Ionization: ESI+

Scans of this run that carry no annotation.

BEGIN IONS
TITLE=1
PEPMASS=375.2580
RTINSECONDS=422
375.256 100
360.075 5
306.014 9
305.981 12
293.125 4
292.985 5
291.969 6
288.992 4
263.143 12
251.957 5
189.149 4
186.133 17
167.865 7
144.089 4
141.981 4
107.086 4
99.068 4
96.097 4
END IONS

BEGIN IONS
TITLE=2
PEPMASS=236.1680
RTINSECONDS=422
194.160 4
192.144 5
164.108 4
160.116 7
150.131 15
149.125 4
146.099 12
145.088 3
135.109 3
134.100 8
132.084 4
123.104 10
122.100 100
121.093 4
120.082 7
108.082 7
107.075 41
106.069 17
END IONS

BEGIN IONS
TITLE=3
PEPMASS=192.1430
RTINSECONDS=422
159.105 12
148.117 17
135.106 9
135.047 10
134.100 100
132.084 7
122.098 11
121.091 39
120.085 93
119.078 9
118.069 15
107.073 14
107.066 9
107.051 10
106.068 33
94.067 10
91.057 12
77.041 8
END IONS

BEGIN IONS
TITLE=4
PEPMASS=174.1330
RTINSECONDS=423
160.117 16
159.105 42
159.088 7
158.101 100
157.095 10
151.057 11
146.089 7
145.084 14
145.056 8
144.086 40
132.076 6
131.075 28
130.067 10
129.071 7
128.066 11
117.059 7
115.055 17
91.058 10
END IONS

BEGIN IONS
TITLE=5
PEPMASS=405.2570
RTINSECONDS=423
374.126 18
366.267 16
364.075 16
334.206 23
291.186 36
237.150 33
219.168 14
218.159 100
169.126 23
165.059 27
148.109 13
147.106 24
142.048 11
140.110 28
140.003 25
136.079 53
132.079 21
119.053 27
END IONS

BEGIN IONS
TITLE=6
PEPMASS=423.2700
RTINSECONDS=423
406.257 21
405.258 100
380.246 20
379.241 86
335.219 14
334.205 8
308.189 31
307.187 8
293.168 38
282.169 6
264.162 11
263.157 45
218.157 20
192.143 15
186.095 10
148.113 6
147.110 6
133.055 16
END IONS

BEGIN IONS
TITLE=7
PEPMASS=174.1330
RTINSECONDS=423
160.109 24
159.101 25
158.101 100
157.094 37
146.100 19
145.092 31
144.084 50
143.080 33
141.073 25
140.054 12
131.073 26
130.069 24
120.086 15
115.054 13
108.079 32
106.068 16
91.059 19
78.042 30
END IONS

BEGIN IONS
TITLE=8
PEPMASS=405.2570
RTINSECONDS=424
405.261 96
366.272 24
335.211 23
334.210 59
263.156 21
258.024 16
218.181 18
218.160 100
165.061 28
147.109 46
147.045 53
142.048 24
140.108 16
136.079 75
123.049 37
119.052 72
111.001 16
91.060 53
END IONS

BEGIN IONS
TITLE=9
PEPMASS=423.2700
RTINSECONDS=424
406.252 24
405.261 99
380.243 41
379.237 100
334.210 19
319.185 15
309.189 17
308.192 18
293.165 61
263.158 81
218.158 45
196.118 16
192.140 24
188.111 14
175.136 14
174.133 21
133.049 21
121.105 21
END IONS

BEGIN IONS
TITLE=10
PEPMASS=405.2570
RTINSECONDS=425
405.252 16
334.207 21
320.011 7
266.980 7
235.174 8
219.166 8
218.156 12
182.087 9
165.060 20
147.108 9
147.047 21
141.115 11
137.082 9
136.080 100
120.092 11
119.054 12
95.051 8
91.064 8
END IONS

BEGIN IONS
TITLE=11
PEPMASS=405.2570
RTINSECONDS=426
405.255 33
334.206 27
218.158 31
192.142 10
182.083 19
165.055 28
152.110 10
150.091 12
147.049 20
142.051 14
137.082 13
136.079 100
124.048 20
123.045 22
119.053 47
107.051 8
91.058 39
65.043 8
END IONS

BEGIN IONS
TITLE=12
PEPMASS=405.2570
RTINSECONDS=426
405.257 42
391.097 11
335.210 9
334.206 45
333.206 12
263.160 9
218.157 18
192.144 20
169.121 10
165.060 26
161.102 11
147.111 30
147.048 20
136.080 100
123.044 38
119.053 27
95.053 9
91.058 18
END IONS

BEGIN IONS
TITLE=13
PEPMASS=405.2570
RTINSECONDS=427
405.258 100
335.212 19
334.208 71
263.154 24
259.101 12
218.157 62
183.940 13
165.061 24
160.111 13
147.107 22
147.051 14
144.081 13
137.082 14
136.080 69
123.044 27
119.052 22
92.060 14
91.055 36
END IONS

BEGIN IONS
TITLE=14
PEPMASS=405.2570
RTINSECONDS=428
405.258 100
335.210 26
334.209 45
333.199 16
319.174 30
305.970 23
291.189 26
266.979 14
263.159 14
218.157 89
186.090 14
170.098 15
165.055 45
147.108 29
147.048 21
136.080 94
119.053 16
95.046 22
END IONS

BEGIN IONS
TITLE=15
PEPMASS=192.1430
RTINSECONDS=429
178.083 8
148.117 28
134.100 100
133.066 8
121.092 23
120.085 72
119.077 22
115.058 13
107.077 22
107.052 11
106.067 39
105.073 8
92.057 8
80.049 14
79.057 7
78.988 26
77.042 8
65.041 9
END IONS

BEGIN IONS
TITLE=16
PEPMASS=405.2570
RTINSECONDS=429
405.261 100
388.104 14
376.052 12
365.095 12
347.216 13
335.201 22
319.995 15
267.975 18
263.156 17
250.005 14
218.158 91
200.142 14
160.117 12
147.104 27
136.081 77
95.091 12
93.074 14
91.051 12
END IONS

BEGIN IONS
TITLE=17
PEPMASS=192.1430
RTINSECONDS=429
165.073 15
152.062 5
148.118 10
135.102 6
135.046 8
134.100 100
122.100 15
121.088 29
120.084 66
119.075 10
115.055 11
108.084 7
107.076 31
106.068 26
105.073 7
93.072 7
91.054 19
77.043 8
END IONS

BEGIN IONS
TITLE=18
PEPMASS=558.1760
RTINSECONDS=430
499.156 3
498.152 9
448.126 14
408.112 10
407.115 19
406.114 100
392.080 8
391.086 12
390.083 66
388.102 4
364.103 5
334.019 6
305.987 7
293.986 4
292.980 5
291.973 4
111.058 4
END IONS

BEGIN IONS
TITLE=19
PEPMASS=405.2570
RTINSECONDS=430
405.261 100
334.248 12
334.208 36
305.985 12
266.979 13
263.153 73
235.003 21
224.984 13
218.158 52
205.994 11
183.121 11
160.118 11
147.109 15
136.080 90
123.048 32
119.049 32
91.054 17
79.058 26
END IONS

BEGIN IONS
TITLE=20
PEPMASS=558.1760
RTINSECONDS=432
498.152 9
448.125 12
408.110 6
407.116 17
406.113 100
392.078 9
391.086 12
390.083 61
388.103 4
348.031 6
334.021 4
305.987 7
293.986 3
292.979 6
111.059 4
END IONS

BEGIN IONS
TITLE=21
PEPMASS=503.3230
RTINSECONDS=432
503.322 100
485.442 3
485.160 3
459.340 3
457.126 4
425.172 2
417.101 3
394.089 2
392.102 3
391.094 3
390.079 2
351.084 2
350.092 2
264.980 2
169.100 2
147.048 2
121.067 4
118.070 2
END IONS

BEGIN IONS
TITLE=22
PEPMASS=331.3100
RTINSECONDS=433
317.136 23
292.004 36
279.906 24
278.889 73
264.974 24
245.921 26
205.094 100
168.084 30
149.025 24
145.107 52
142.080 58
131.082 36
127.059 25
117.060 22
106.057 54
105.071 52
95.094 51
77.039 43
END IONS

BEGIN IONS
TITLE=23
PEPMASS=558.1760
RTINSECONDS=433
499.161 5
498.154 8
497.153 4
449.130 3
448.126 14
408.113 10
407.117 14
406.113 100
392.081 6
391.085 13
390.082 55
388.107 3
364.105 4
334.018 6
305.984 9
293.985 4
292.981 6
111.060 3
END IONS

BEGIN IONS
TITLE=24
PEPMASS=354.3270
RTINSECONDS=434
135.123 14
121.105 30
120.068 39
113.079 37
111.067 27
102.058 62
101.044 42
99.066 100
97.050 62
95.089 19
93.073 25
85.048 30
81.074 27
79.058 20
77.008 26
75.029 24
74.063 56
61.014 25
END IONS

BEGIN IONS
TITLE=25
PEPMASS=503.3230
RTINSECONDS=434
503.321 100
485.301 2
485.162 3
461.149 2
458.129 3
457.126 14
444.151 3
443.136 5
392.111 2
390.089 4
390.070 2
379.231 4
376.077 2
375.086 2
350.097 2
334.018 2
145.072 2
105.075 2
END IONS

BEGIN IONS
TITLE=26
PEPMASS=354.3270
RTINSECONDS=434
135.121 19
121.102 26
120.069 47
113.082 28
111.064 20
107.089 21
102.057 53
101.045 27
99.065 98
97.049 100
95.087 22
93.071 15
85.050 71
81.071 21
79.058 27
75.028 28
74.063 30
61.014 27
END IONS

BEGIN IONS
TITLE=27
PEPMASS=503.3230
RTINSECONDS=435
503.319 100
487.159 7
485.310 4
458.131 11
457.164 4
457.120 21
443.144 8
417.103 6
392.118 5
391.107 9
390.085 9
389.247 5
379.224 5
376.058 9
375.084 4
350.089 9
292.980 4
145.070 5
END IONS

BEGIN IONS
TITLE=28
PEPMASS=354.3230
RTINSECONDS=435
120.068 28
113.080 41
111.068 17
107.091 14
102.058 21
101.045 44
99.066 100
97.049 59
95.033 16
93.073 33
91.057 15
85.050 51
81.075 18
79.058 17
77.009 18
75.029 31
74.063 25
61.013 32
END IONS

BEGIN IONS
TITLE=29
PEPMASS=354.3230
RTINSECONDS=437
135.118 14
120.070 23
115.063 9
113.081 41
111.065 18
102.058 23
101.044 42
99.065 100
97.050 81
93.072 16
91.058 9
85.050 54
81.074 12
79.056 13
77.006 12
75.030 29
74.062 12
61.012 22
END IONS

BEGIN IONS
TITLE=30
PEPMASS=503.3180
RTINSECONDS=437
503.322 58
485.151 16
459.119 24
458.124 25
457.168 13
457.123 100
444.152 13
443.150 24
417.092 19
392.102 22
391.113 40
390.078 15
376.068 27
375.083 28
374.087 27
350.089 34
145.065 14
121.093 13
END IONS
